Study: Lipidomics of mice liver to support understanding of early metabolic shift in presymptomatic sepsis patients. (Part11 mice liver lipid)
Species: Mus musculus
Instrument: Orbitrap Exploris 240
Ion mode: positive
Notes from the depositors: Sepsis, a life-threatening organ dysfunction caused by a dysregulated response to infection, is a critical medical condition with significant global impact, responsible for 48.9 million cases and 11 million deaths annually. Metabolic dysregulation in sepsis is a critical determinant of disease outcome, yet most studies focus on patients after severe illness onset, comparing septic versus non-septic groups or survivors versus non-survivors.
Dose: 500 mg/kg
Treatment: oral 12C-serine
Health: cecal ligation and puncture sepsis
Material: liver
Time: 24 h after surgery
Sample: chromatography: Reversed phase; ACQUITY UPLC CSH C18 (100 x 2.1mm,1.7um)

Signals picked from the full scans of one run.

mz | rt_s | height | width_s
1159.657 | 811 | 1.6e5 | 5
553.459 | 811 | 1.5e5 | 5
979.395 | 811 | 1.3e5 | 3
691.528 | 812 | 1.1e6 | 4
686.572 | 812 | 1.0e6 | 4
569.433 | 812 | 7.3e5 | 8
707.500 | 812 | 7.0e5 | 5
953.302 | 812 | 4.4e5 | 3
952.300 | 812 | 4.3e5 | 4
982.331 | 812 | 2.6e5 | 3
981.334 | 812 | 2.5e5 | 4
980.332 | 812 | 2.5e5 | 4
1159.858 | 812 | 2.4e5 | 3
1182.873 | 812 | 1.8e5 | 3
1160.261 | 812 | 1.4e5 | 3
714.601 | 812 | 2.7e5 | 4
278.893 | 812 | 2.6e5 | 14
614.550 | 812 | 2.5e5 | 3
753.565 | 812 | 2.1e5 | 4
563.443 | 812 | 2.1e5 | 3
1183.274 | 812 | 1.8e5 | 4
728.618 | 812 | 1.7e5 | 3
682.486 | 812 | 1.5e5 | 10
746.562 | 812 | 1.5e5 | 4
818.194 | 812 | 1.5e5 | 3
1017.922 | 813 | 2.3e5 | 3
220.935 | 813 | 2.0e5 | 12
989.069 | 813 | 1.9e5 | 4
1194.884 | 813 | 1.9e5 | 3
1058.257 | 813 | 1.8e5 | 4
730.574 | 813 | 1.8e5 | 5
440.358 | 813 | 1.8e5 | 11
1206.293 | 813 | 1.7e5 | 3
686.202 | 813 | 1.4e5 | 9
354.285 | 813 | 1.4e5 | 8
1022.378 | 814 | 8.7e5 | 3
1008.349 | 814 | 5.9e5 | 3
1026.282 | 814 | 4.2e5 | 2
701.409 | 814 | 4.1e5 | 20
989.242 | 814 | 3.4e5 | 7
1010.351 | 814 | 3.3e5 | 3
1006.166 | 814 | 2.7e5 | 3
614.484 | 814 | 1.9e5 | 12
1136.252 | 814 | 8.7e5 | 4
994.347 | 814 | 6.4e5 | 3
693.542 | 814 | 6.2e5 | 3
709.514 | 815 | 1.4e6 | 46
780.590 | 815 | 7.5e5 | 3
978.760 | 815 | 3.0e5 | 3
897.636 | 816 | 8.4e5 | 5
836.167 | 816 | 8.4e5 | 3
951.636 | 816 | 8.3e5 | 3
688.586 | 816 | 6.7e5 | 4
1173.338 | 816 | 6.5e5 | 4
971.642 | 816 | 5.8e5 | 5
933.632 | 816 | 4.2e5 | 5
826.668 | 816 | 3.6e5 | 4
1169.256 | 816 | 1.1e6 | 3
1167.255 | 816 | 8.6e5 | 5
832.656 | 816 | 7.0e5 | 2
652.551 | 816 | 6.7e5 | 4
355.070 | 816 | 6.0e5 | 3
893.625 | 816 | 5.7e5 | 5
894.627 | 816 | 5.2e5 | 5
819.650 | 816 | 4.8e5 | 4
304.300 | 816 | 4.6e5 | 7
426.320 | 816 | 4.5e5 | 5
665.460 | 816 | 3.9e5 | 51
227.449 | 816 | 3.8e5 | 5
969.733 | 816 | 2.9e5 | 18
980.593 | 816 | 2.8e5 | 6
760.582 | 816 | 2.7e5 | 9
825.623 | 817 | 1.4e6 | 3
790.631 | 817 | 9.0e5 | 3
877.639 | 817 | 8.1e5 | 5
823.159 | 817 | 7.5e5 | 3
359.028 | 817 | 4.1e5 | 5
1194.222 | 817 | 4.1e5 | 7
570.457 | 817 | 3.7e5 | 9
258.098 | 817 | 3.1e5 | 13
512.416 | 817 | 2.9e5 | 10
748.547 | 817 | 2.6e5 | 7
716.522 | 817 | 2.5e5 | 7
274.274 | 817 | 2.3e5 | 37
924.269 | 818 | 1.3e6 | 5
838.629 | 818 | 5.3e5 | 3
871.622 | 818 | 5.2e5 | 4
920.641 | 818 | 4.0e5 | 5
800.653 | 818 | 3.7e5 | 5
814.284 | 818 | 1.1e6 | 3
693.567 | 818 | 7.4e5 | 3
1137.252 | 818 | 6.0e5 | 9
615.575 | 818 | 4.4e5 | 3
224.128 | 818 | 4.1e5 | 57
660.487 | 818 | 2.7e5 | 5
952.300 | 818 | 2.6e5 | 3
569.515 | 818 | 2.4e5 | 3
1135.254 | 819 | 9.1e5 | 9
628.588 | 819 | 8.5e5 | 3
1134.254 | 819 | 7.8e5 | 10
